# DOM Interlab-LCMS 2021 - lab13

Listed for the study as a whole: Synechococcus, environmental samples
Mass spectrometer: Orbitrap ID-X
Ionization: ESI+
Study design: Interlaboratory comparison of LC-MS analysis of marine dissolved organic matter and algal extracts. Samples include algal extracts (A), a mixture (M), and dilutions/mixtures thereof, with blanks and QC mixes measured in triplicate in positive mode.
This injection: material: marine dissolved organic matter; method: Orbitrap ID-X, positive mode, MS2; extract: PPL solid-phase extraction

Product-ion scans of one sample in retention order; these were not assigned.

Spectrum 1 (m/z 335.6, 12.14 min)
71.2 <26> 85.2 <27> 89.1 <100> 95.2 <6> 109.2 <6> 119.2 <3> 133.2 <38> 151.2 <11> 173.5 <6> 177.3 <8> 195.3 <26> 213.4 <8> 259.4 <8> 279.3 <2> 303.5 <8> 317.5 <5> 335.6 <25> 335.6 <20>

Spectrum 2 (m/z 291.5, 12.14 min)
57.1 <43> 71.2 <34> 83.2 <2> 85.2 <29> 89.1 <100> 107.2 <5> 130.2 <5> 133.2 <20> 151.2 <36> 291.5 <2>

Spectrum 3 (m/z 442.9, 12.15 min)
71.2 <1> 88.2 <6> 89.1 <4> 95.2 <1> 102.2 <2> 109.2 <2> 145.3 <3> 171.3 <3> 173.5 <1> 199.4 <49> 200.4 <3> 270.5 <44> 271.6 <6> 288.6 <2> 298.6 <2> 375.6 <1> 442.7 <3> 442.9 <100>

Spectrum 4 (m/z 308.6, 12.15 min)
59.1 <14> 71.2 <28> 83.2 <4> 85.2 <27> 89.1 <100> 95.2 <4> 99.1 <3> 107.2 <5> 109.2 <4> 133.2 <29> 151.2 <87> 173.5 <6> 229.4 <5> 249.4 <5> 259.4 <3> 277.5 <9> 291.5 <44>

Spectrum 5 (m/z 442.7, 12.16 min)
88.2 <6> 89.1 <9> 95.2 <3> 102.2 <3> 107.2 <3> 133.2 <2> 145.3 <4> 147.3 <3> 149.2 <2> 171.3 <5> 173.5 <7> 199.4 <51> 206.2 <3> 270.5 <46> 298.6 <3> 393.6 <4> 442.7 <7> 442.9 <100>

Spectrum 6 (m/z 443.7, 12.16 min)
83.2 <13> 89.1 <48> 121.2 <20> 133.2 <24> 145.3 <15> 165.3 <28> 199.3 <62> 199.4 <25> 200.4 <20> 271.6 <23> 277.5 <14> 299.5 <66> 315.5 <87> 399.6 <100> 427.7 <54> 443.7 <41> 443.8 <25> 443.9 <89>

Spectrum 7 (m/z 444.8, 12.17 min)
83.2 <12> 89.1 <18> 101.2 <9> 109.2 <8> 121.2 <17> 133.2 <15> 165.3 <14> 173.5 <8> 199.3 <59> 233.4 <8> 277.5 <9> 299.5 <68> 300.5 <9> 315.5 <55> 399.6 <100> 400.7 <18> 427.7 <39> 444.7 <10>

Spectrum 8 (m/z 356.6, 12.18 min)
69.1 <3> 89.1 <16> 93.2 <5> 95.1 <2> 95.2 <5> 109.2 <3> 121.2 <44> 123.2 <3> 133.2 <10> 139.2 <4> 165.3 <37> 166.3 <2> 173.5 <3> 209.3 <3> 227.4 <100> 228.4 <12>

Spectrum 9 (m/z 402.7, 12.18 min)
67.1 <15> 69.1 <17> 71.2 <15> 95.2 <18> 97.2 <16> 107.2 <20> 109.2 <35> 111.2 <28> 121.2 <15> 127.2 <25> 143.2 <18> 149.2 <100> 167.2 <11> 171.2 <29> 229.4 <19> 271.5 <35> 355.5 <19> 387.6 <19>

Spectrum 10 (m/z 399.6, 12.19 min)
83.2 <19> 99.1 <11> 101.2 <16> 125.1 <4> 142.3 <5> 143.2 <14> 173.5 <3> 199.3 <100> 200.3 <6> 225.3 <2> 240.3 <3> 243.3 <3> 299.5 <74> 300.5 <8> 399.6 <23>

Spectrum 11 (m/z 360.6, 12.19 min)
81.2 <30> 95.2 <30> 109.2 <31> 121.2 <18> 123.2 <14> 135.3 <17> 153.2 <18> 215.4 <51> 233.4 <54> 235.4 <13> 261.4 <35> 265.5 <100> 266.5 <15> 267.5 <13> 279.5 <65> 311.5 <49>

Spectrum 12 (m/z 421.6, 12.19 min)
141.2 <1> 147.1 <21> 203.2 <4> 221.3 <9> 257.4 <1> 321.5 <28> 322.5 <3> 421.7 <100> 421.7 <1> 421.7 <1>

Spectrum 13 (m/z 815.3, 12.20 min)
101.2 <2> 143.2 <3> 173.5 <15> 199.3 <40> 200.3 <3> 299.5 <45> 300.5 <10> 399.6 <100> 400.7 <32> 421.6 <2>

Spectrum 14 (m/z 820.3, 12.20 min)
147.1 <7> 173.5 <2> 173.5 <13> 203.2 <3> 221.3 <3> 321.5 <12> 322.5 <2> 421.7 <100> 422.7 <33>

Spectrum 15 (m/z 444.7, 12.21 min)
83.2 <15> 95.2 <9> 109.2 <11> 199.3 <50> 275.4 <11> 285.4 <17> 299.5 <61> 303.5 <11> 317.5 <16> 335.5 <10> 345.5 <17> 349.6 <10> 363.5 <12> 367.6 <10> 377.6 <10> 399.6 <100> 400.7 <16> 444.7 <9>

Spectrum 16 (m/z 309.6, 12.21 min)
59.1 <38> 69.1 <100> 71.2 <28> 81.2 <60> 83.2 <84> 95.2 <76> 97.2 <84> 109.2 <74> 111.2 <53> 121.2 <32> 123.2 <65> 137.3 <26> 161.3 <25> 249.5 <33> 273.5 <48> 291.6 <35>

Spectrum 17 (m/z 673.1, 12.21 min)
87.1 <9> 89.1 <6> 95.2 <5> 133.2 <7> 145.2 <100> 146.2 <7> 161.3 <3> 173.5 <16> 173.5 <7> 274.5 <15> 459.7 <5> 481.7 <3> 638.0 <3> 656.0 <3> 673.0 <3> 673.1 <4> 673.1 <36> 673.2 <4>

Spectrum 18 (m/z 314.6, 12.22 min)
81.2 <11> 83.2 <8> 95.2 <9> 97.2 <7> 107.2 <13> 125.2 <9> 128.3 <10> 130.3 <89> 153.2 <7> 173.5 <12> 199.9 <4> 254.5 <32> 264.5 <22> 279.5 <10> 282.5 <100> 283.5 <10> 314.6 <56> 314.7 <4>

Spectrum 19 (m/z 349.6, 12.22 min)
69.1 <20> 71.2 <17> 81.2 <24> 89.1 <20> 95.2 <21> 97.2 <19> 109.2 <25> 123.2 <19> 151.2 <15> 173.5 <28> 249.5 <17> 273.5 <17> 291.6 <28> 317.5 <26> 332.7 <6> 349.6 <41> 349.6 <100>

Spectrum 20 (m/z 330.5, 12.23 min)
95.2 <12> 109.2 <11> 127.2 <11> 135.3 <14> 169.3 <100> 186.3 <12> 217.4 <11> 229.4 <47> 235.4 <14> 246.4 <22> 253.5 <14> 263.5 <70> 267.1 <4> 270.5 <20> 281.5 <46> 295.5 <12> 299.5 <20>

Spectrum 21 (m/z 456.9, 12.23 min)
83.2 <5> 88.2 <9> 95.2 <7> 107.2 <4> 109.2 <6> 121.2 <4> 123.2 <3> 133.2 <4> 173.5 <5> 185.3 <6> 213.4 <44> 214.4 <5> 270.5 <36> 271.6 <5> 298.6 <4> 456.7 <5> 456.7 <3> 456.9 <100>

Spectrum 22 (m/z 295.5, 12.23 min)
57.1 <20> 81.2 <23> 93.2 <18> 95.2 <32> 107.2 <17> 109.2 <33> 111.2 <41> 121.2 <17> 209.3 <58> 209.4 <42> 219.4 <18> 237.4 <35> 247.4 <17> 265.4 <100> 279.5 <26> 283.5 <37> 284.2 <5>

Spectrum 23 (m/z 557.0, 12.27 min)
89.1 <40> 133.2 <35> 173.5 <16> 177.3 <9> 270.5 <46> 271.6 <13> 279.4 <35> 285.5 <5> 298.6 <6> 313.5 <33> 314.6 <8> 371.6 <35> 372.6 <6> 407.7 <6> 539.9 <7> 556.8 <7> 557.0 <15> 557.0 <100>

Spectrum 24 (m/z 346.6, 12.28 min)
81.2 <3> 95.2 <6> 109.2 <4> 111.2 <12> 121.2 <3> 191.4 <5> 201.4 <4> 209.4 <20> 219.4 <4> 237.4 <15> 247.4 <4> 265.4 <24> 283.5 <100> 284.5 <13> 297.5 <21> 298.5 <4>

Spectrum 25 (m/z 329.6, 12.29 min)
81.2 <22> 95.2 <22> 109.2 <27> 111.2 <22> 135.3 <20> 169.3 <94> 173.5 <16> 209.4 <26> 229.4 <60> 237.4 <17> 246.4 <47> 247.4 <17> 265.4 <32> 270.5 <46> 283.5 <100> 297.5 <20>

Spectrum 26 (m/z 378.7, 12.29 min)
73.1 <10> 81.2 <11> 95.2 <13> 97.2 <13> 109.2 <9> 117.2 <18> 121.2 <13> 139.2 <10> 173.5 <11> 177.3 <12> 195.4 <13> 232.3 <12> 243.4 <100> 244.4 <12> 250.3 <15> 347.6 <10>

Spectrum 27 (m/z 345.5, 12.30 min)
81.2 <16> 83.2 <12> 95.2 <16> 107.2 <13> 111.2 <15> 121.2 <15> 146.9 <6> 203.3 <16> 209.4 <23> 237.4 <18> 265.4 <66> 283.5 <100> 285.5 <32> 296.5 <16> 297.5 <37> 313.5 <19> 345.4 <5> 345.5 <26>

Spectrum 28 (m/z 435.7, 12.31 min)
95.2 <6> 105.2 <3> 107.2 <5> 109.2 <5> 121.2 <6> 123.2 <4> 133.2 <4> 135.3 <4> 173.5 <4> 173.5 <7> 359.6 <4> 387.6 <6> 403.6 <4> 419.7 <5> 435.6 <5> 435.7 <5> 435.7 <100> 435.7 <6>

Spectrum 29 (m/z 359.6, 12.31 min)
67.1 <15> 81.2 <24> 83.2 <14> 95.2 <27> 109.2 <19> 121.2 <17> 125.2 <16> 135.3 <17> 215.4 <37> 233.4 <40> 261.4 <26> 265.5 <100> 267.5 <14> 279.5 <31> 297.5 <23> 311.5 <42>

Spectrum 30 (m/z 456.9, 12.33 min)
88.2 <8> 95.2 <4> 107.2 <2> 109.2 <3> 133.2 <2> 173.5 <3> 173.5 <3> 185.3 <12> 213.4 <38> 214.4 <4> 270.5 <33> 271.6 <3> 298.6 <8> 425.7 <2> 439.7 <3> 456.7 <2> 456.7 <2> 456.9 <100>

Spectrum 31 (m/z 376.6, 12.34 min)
69.1 <17> 83.2 <30> 97.2 <16> 111.2 <32> 125.2 <23> 129.2 <14> 139.2 <17> 139.2 <16> 143.2 <18> 157.2 <21> 175.3 <18> 189.3 <100> 203.3 <51> 217.4 <27> 335.6 <21> 345.6 <31>

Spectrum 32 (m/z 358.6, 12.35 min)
69.1 <47> 75.1 <9> 81.2 <39> 83.2 <49> 95.2 <54> 109.2 <42> 111.2 <56> 121.2 <39> 125.2 <34> 135.3 <32> 143.2 <43> 157.2 <32> 189.3 <61> 263.5 <38> 277.5 <59> 277.5 <32> 309.5 <100> 358.7 <16>

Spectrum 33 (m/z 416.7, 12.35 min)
109.2 <20> 133.2 <20> 147.3 <19> 151.3 <21> 165.3 <19> 215.3 <28> 229.4 <45> 289.5 <31> 307.5 <39> 317.5 <74> 335.6 <98> 336.6 <19> 349.6 <100> 350.6 <20> 367.6 <50> 385.6 <65> 399.7 <26> 416.7 <12>

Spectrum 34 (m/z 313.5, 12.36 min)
69.1 <4> 81.2 <5> 83.2 <4> 95.2 <5> 109.2 <5> 135.3 <4> 147.3 <4> 165.3 <5> 217.4 <8> 227.4 <5> 235.4 <17> 245.4 <8> 263.5 <100> 264.5 <8> 281.5 <13> 299.5 <5>

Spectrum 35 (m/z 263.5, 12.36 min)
55.1 <11> 79.1 <12> 81.2 <27> 93.2 <16> 95.2 <20> 107.2 <15> 109.2 <19> 121.2 <14> 133.2 <11> 146.8 <4> 146.9 <5> 161.3 <11> 165.3 <14> 217.4 <22> 227.4 <14> 235.4 <42> 245.4 <23> 263.5 <100>

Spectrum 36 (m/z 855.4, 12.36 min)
125.9 <14> 133.2 <100> 137.9 <13> 173.5 <62> 173.5 <33> 177.3 <40> 207.5 <19> 245.2 <18> 247.5 <61> 291.5 <55> 345.3 <18> 544.3 <20> 572.5 <20> 628.0 <24> 671.8 <25> 838.4 <31> 839.4 <56> 855.4 <73>

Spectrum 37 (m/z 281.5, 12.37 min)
69.1 <11> 81.2 <12> 95.2 <19> 109.2 <11> 119.2 <17> 133.2 <12> 160.2 <4> 165.3 <10> 173.5 <14> 203.4 <10> 221.3 <3> 235.4 <12> 249.4 <21> 263.5 <100> 281.4 <11> 281.4 <15> 281.5 <11> 281.5 <19>

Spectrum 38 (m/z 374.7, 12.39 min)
81.2 <40> 83.2 <35> 95.2 <44> 109.2 <65> 123.2 <57> 169.3 <23> 187.3 <64> 201.3 <34> 215.4 <23> 265.5 <20> 279.5 <69> 293.5 <25> 307.5 <27> 325.6 <100> 326.6 <22> 357.6 <24>

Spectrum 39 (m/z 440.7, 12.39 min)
89.1 <4> 95.2 <4> 97.2 <5> 105.1 <21> 107.2 <3> 109.2 <3> 125.2 <11> 149.2 <7> 153.2 <4> 163.2 <100> 164.2 <6> 185.3 <3> 203.3 <10> 243.4 <83> 244.4 <9> 249.4 <3> 257.4 <7>

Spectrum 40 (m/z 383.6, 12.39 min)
81.2 <10> 83.2 <12> 95.2 <15> 107.2 <9> 109.2 <14> 119.2 <8> 121.2 <12> 133.2 <8> 135.3 <13> 153.2 <9> 163.3 <7> 173.5 <25> 305.5 <21> 333.6 <19> 351.6 <8> 383.6 <100> 383.7 <14> 383.8 <14>

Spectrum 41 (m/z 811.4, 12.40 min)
87.1 <18> 89.1 <55> 130.2 <12> 131.2 <9> 133.2 <100> 173.5 <42> 177.3 <24> 196.7 <9> 221.0 <10> 247.5 <47> 257.5 <9> 291.5 <64> 292.5 <15> 573.2 <10> 793.5 <13> 794.3 <29> 795.3 <43> 811.4 <98>

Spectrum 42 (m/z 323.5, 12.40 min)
69.1 <6> 81.2 <5> 93.2 <5> 95.2 <9> 109.2 <8> 123.2 <2> 149.3 <5> 151.2 <5> 173.5 <7> 235.4 <44> 235.4 <8> 263.5 <54> 264.5 <5> 291.5 <100> 292.5 <9> 305.6 <5> 323.6 <6>

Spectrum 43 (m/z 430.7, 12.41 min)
95.2 <28> 109.2 <23> 121.2 <20> 135.3 <19> 165.3 <24> 303.5 <49> 313.5 <26> 331.6 <100> 332.6 <19> 335.6 <27> 345.6 <21> 349.6 <88> 363.6 <95> 381.6 <57> 395.7 <28> 413.7 <20> 430.7 <21> 430.7 <22>

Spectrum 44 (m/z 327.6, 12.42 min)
69.1 <10> 81.2 <14> 95.2 <14> 107.2 <10> 109.2 <12> 121.2 <10> 135.3 <10> 161.3 <10> 173.5 <12> 231.4 <10> 249.5 <14> 259.5 <16> 264.2 <4> 277.5 <100> 278.5 <12> 295.5 <52> 309.5 <13> 327.7 <20>

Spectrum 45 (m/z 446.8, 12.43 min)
81.2 <23> 95.2 <27> 107.2 <23> 109.2 <22> 121.2 <20> 153.2 <36> 167.3 <29> 181.3 <23> 195.3 <20> 213.3 <29> 227.4 <19> 269.4 <23> 347.6 <29> 365.6 <100> 366.6 <21> 379.7 <20> 397.7 <63> 411.7 <21>

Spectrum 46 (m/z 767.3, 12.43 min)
87.1 <19> 89.1 <40> 121.2 <9> 131.2 <9> 133.2 <71> 147.2 <10> 173.5 <15> 175.3 <8> 177.3 <16> 221.4 <7> 247.5 <39> 248.5 <9> 291.5 <50> 292.5 <10> 335.6 <10> 750.2 <44> 751.3 <25> 767.3 <100>

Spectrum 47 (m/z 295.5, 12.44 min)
81.2 <21> 83.2 <16> 93.2 <11> 95.2 <29> 107.2 <19> 109.2 <16> 121.2 <21> 125.2 <19> 135.3 <13> 173.5 <20> 209.4 <62> 251.4 <22> 256.5 <12> 265.4 <12> 279.5 <100> 279.5 <22>

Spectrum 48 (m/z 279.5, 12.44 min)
57.1 <3> 67.1 <4> 69.1 <2> 81.2 <5> 95.2 <5> 107.2 <3> 109.2 <3> 121.2 <3> 125.2 <2> 149.2 <11> 201.2 <12> 219.3 <40> 220.3 <6> 247.4 <3> 279.4 <100> 279.4 <7> 279.5 <10> 279.5 <5>

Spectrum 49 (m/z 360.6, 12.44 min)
81.2 <5> 95.2 <8> 109.2 <6> 113.2 <6> 121.2 <5> 129.1 <5> 133.2 <4> 209.4 <17> 251.4 <17> 261.4 <14> 279.5 <60> 280.5 <10> 283.5 <5> 297.5 <100> 298.5 <18> 311.5 <29> 312.5 <7>

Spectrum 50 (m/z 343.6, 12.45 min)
81.2 <25> 83.2 <16> 95.2 <28> 109.2 <27> 121.2 <19> 133.2 <15> 147.3 <15> 173.5 <20> 209.4 <30> 251.4 <31> 261.4 <42> 277.5 <26> 279.5 <100> 293.5 <29> 295.5 <77> 297.5 <76> 343.7 <6>

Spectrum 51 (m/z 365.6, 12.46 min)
69.1 <10> 81.2 <11> 89.1 <27> 95.2 <14> 107.2 <14> 109.2 <19> 121.2 <10> 123.2 <11> 133.2 <12> 133.2 <13> 146.8 <5> 146.8 <9> 195.3 <26> 315.5 <9> 333.6 <21> 365.5 <11> 365.6 <100> 365.6 <17>

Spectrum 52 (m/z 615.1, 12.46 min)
87.1 <6> 89.1 <41> 109.2 <4> 130.2 <5> 133.2 <35> 173.5 <15> 173.5 <7> 177.3 <11> 203.3 <4> 227.4 <100> 228.4 <19> 415.7 <28> 416.7 <6> 598.0 <8> 599.0 <4> 614.9 <4> 615.1 <6> 615.1 <8>

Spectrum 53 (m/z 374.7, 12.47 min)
69.1 <58> 81.2 <29> 83.2 <36> 111.2 <41> 115.2 <74> 129.2 <100> 143.2 <40> 143.2 <53> 157.3 <40> 193.3 <32> 235.4 <49> 241.4 <32> 295.5 <56> 327.5 <30> 327.6 <55> 345.6 <29>

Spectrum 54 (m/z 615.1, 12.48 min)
81.2 <10> 87.1 <8> 89.1 <100> 95.2 <10> 109.2 <8> 123.2 <12> 133.2 <87> 146.8 <7> 165.3 <7> 173.5 <11> 177.3 <29> 209.3 <7> 227.4 <90> 327.5 <8> 415.7 <88> 416.7 <16> 614.9 <13> 615.1 <29>

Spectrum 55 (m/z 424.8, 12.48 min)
71.2 <3> 85.2 <2> 89.1 <44> 130.2 <5> 133.2 <38> 151.2 <5> 173.5 <3> 177.3 <7> 195.3 <4> 239.4 <100> 240.4 <8> 407.7 <6>

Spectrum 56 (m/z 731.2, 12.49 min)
85.9 <6> 87.1 <6> 95.6 <6> 99.4 <5> 119.2 <6> 121.2 <6> 129.2 <6> 145.2 <100> 147.1 <6> 159.9 <7> 166.6 <5> 168.3 <5> 173.5 <25> 173.5 <36> 198.7 <6> 213.2 <6> 229.8 <5> 731.2 <31>

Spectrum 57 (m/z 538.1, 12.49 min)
81.2 <5> 109.2 <6> 121.2 <6> 123.2 <5> 146.9 <6> 173.5 <8> 243.4 <5> 259.4 <5> 281.6 <22> 282.6 <100> 283.6 <18> 299.6 <26> 300.6 <6> 327.6 <19> 489.8 <6> 537.8 <6> 537.9 <10> 538.1 <27>

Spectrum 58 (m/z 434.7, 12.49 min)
81.2 <41> 95.2 <53> 109.2 <50> 115.2 <44> 121.2 <49> 123.2 <67> 133.2 <38> 139.2 <66> 147.3 <33> 167.2 <98> 173.5 <100> 199.3 <40> 385.6 <70> 393.7 <36> 399.6 <34> 417.7 <53> 434.7 <65> 434.7 <65>

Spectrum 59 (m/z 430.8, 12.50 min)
81.2 <17> 95.2 <19> 109.2 <20> 173.5 <22> 193.3 <20> 303.5 <33> 321.6 <24> 331.6 <84> 332.6 <16> 335.6 <21> 345.6 <17> 345.6 <16> 349.6 <64> 363.6 <89> 364.6 <18> 381.6 <40> 413.7 <16> 430.7 <100>

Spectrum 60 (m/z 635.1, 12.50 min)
85.2 <16> 87.1 <16> 89.1 <72> 121.2 <17> 131.2 <10> 133.2 <80> 147.2 <12> 165.3 <17> 173.5 <9> 177.3 <23> 247.5 <34> 291.5 <50> 292.5 <10> 335.6 <9> 491.8 <9> 618.0 <75> 619.0 <30> 635.1 <100>

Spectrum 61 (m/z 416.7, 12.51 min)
81.2 <7> 95.2 <8> 123.2 <12> 141.2 <7> 275.5 <23> 289.5 <15> 293.5 <7> 307.5 <21> 317.5 <100> 318.5 <16> 335.6 <15> 349.6 <64> 350.6 <10> 367.6 <15> 381.6 <10> 385.6 <8> 399.7 <3> 416.7 <5>

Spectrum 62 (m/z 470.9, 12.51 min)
71.2 <2> 81.2 <1> 88.2 <9> 89.1 <2> 95.2 <2> 109.2 <2> 121.2 <1> 133.2 <1> 199.4 <5> 227.4 <50> 228.4 <7> 270.5 <38> 271.6 <5> 285.5 <1> 288.6 <2> 298.6 <4> 453.7 <2> 470.9 <100>

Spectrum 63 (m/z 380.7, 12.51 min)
71.2 <5> 85.2 <3> 89.1 <41> 107.2 <4> 130.2 <4> 133.2 <26> 151.2 <4> 177.3 <6> 195.3 <100> 196.3 <7> 363.7 <4> 380.6 <16>

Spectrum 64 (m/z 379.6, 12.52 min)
71.2 <3> 85.2 <2> 89.1 <28> 107.2 <2> 133.2 <17> 151.2 <3> 173.5 <2> 177.3 <4> 195.3 <73> 232.3 <2> 250.3 <2> 363.7 <3> 379.6 <100> 379.7 <3>

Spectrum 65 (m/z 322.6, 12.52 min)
59.1 <3> 71.2 <20> 85.2 <13> 89.1 <62> 95.2 <3> 107.2 <4> 109.2 <3> 121.2 <3> 130.2 <9> 133.2 <10> 151.2 <100> 152.3 <4> 173.5 <3> 291.5 <5> 305.6 <3> 305.6 <6>

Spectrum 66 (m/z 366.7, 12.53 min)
71.2 <11> 85.2 <9> 89.1 <70> 107.2 <6> 109.2 <8> 133.2 <42> 151.2 <9> 173.5 <11> 195.3 <100> 196.3 <7> 285.5 <7> 289.5 <7> 317.5 <10> 335.6 <7> 349.6 <22> 366.6 <16> 366.8 <5>

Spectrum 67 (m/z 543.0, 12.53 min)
71.2 <20> 85.2 <15> 87.1 <9> 89.1 <100> 95.2 <15> 109.2 <15> 133.2 <62> 147.3 <9> 177.3 <14> 243.5 <12> 270.5 <10> 327.5 <26> 371.6 <18> 525.9 <35> 526.9 <17> 542.8 <10> 542.9 <28> 543.0 <35>

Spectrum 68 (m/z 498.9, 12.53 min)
71.2 <18> 85.2 <18> 89.1 <100> 95.2 <7> 130.2 <12> 133.2 <72> 173.5 <9> 177.3 <25> 243.5 <9> 255.5 <7> 270.5 <13> 283.5 <12> 287.5 <12> 327.5 <26> 481.9 <72> 482.9 <26> 498.9 <23> 499.0 <35>

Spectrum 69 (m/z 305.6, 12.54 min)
59.1 <20> 71.2 <57> 85.2 <22> 89.1 <100> 91.1 <7> 107.2 <7> 107.2 <6> 133.2 <13> 137.2 <7> 151.2 <68> 165.1 <2> 173.5 <6> 173.5 <9> 247.9 <2> 273.5 <11> 305.5 <10> 305.6 <10> 305.6 <12>

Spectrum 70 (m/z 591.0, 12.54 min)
85.2 <15> 87.1 <17> 89.1 <92> 90.2 <15> 115.2 <15> 121.2 <24> 133.2 <81> 134.2 <19> 165.3 <26> 177.3 <24> 247.5 <27> 248.5 <17> 291.5 <28> 292.5 <38> 336.6 <14> 448.7 <20> 575.0 <100> 576.0 <36>

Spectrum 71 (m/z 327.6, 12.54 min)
69.1 <16> 81.2 <14> 83.2 <11> 95.2 <16> 97.2 <10> 109.2 <15> 121.2 <12> 173.5 <11> 231.4 <16> 249.5 <19> 259.5 <14> 263.5 <11> 277.5 <100> 295.5 <30> 313.5 <20> 327.6 <72> 327.7 <21>

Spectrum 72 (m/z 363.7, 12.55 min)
69.1 <12> 71.2 <18> 83.2 <11> 85.2 <14> 89.1 <100> 95.2 <16> 107.2 <12> 109.2 <14> 133.2 <43> 133.2 <11> 151.2 <28> 173.5 <27> 195.3 <92> 210.1 <5> 363.6 <23> 363.6 <14> 363.6 <66> 363.7 <7>

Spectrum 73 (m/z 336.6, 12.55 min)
71.2 <16> 85.2 <12> 87.1 <38> 89.1 <57> 95.2 <5> 109.2 <14> 121.2 <5> 130.2 <7> 133.2 <10> 137.2 <5> 151.2 <100> 152.3 <5> 287.5 <5> 305.5 <8> 319.6 <7> 319.6 <9>

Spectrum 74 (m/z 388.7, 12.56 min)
69.1 <28> 97.2 <25> 107.2 <25> 121.2 <29> 125.2 <24> 133.2 <33> 135.3 <23> 139.2 <23> 149.2 <75> 157.3 <26> 167.2 <9> 173.5 <31> 189.3 <38> 203.3 <43> 249.4 <100> 281.5 <48> 313.5 <40> 349.6 <55>
